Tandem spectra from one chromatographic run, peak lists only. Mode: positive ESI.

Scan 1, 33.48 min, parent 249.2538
#ProductMz	I(rel)
132.1490	1.00
118.1520	0.29
231.1677	0.12
189.1173	0.03

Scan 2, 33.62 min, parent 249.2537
#ProductMz	I(rel)
132.1087	1.00
118.1044	0.29
231.1564	0.13
207.1230	0.03

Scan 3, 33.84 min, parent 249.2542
#ProductMz	I(rel)
132.1060	1.00
118.0819	0.28
231.1272	0.11

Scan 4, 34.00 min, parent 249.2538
#ProductMz	I(rel)
132.1228	1.00
118.1097	0.30
231.1084	0.12

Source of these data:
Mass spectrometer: LTQ Velos ETD
Study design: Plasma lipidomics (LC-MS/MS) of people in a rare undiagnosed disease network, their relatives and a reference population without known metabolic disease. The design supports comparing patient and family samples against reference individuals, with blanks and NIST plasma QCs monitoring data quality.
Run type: pooled QC
Method: LC-MS/MS lipidomics positive mode
Study: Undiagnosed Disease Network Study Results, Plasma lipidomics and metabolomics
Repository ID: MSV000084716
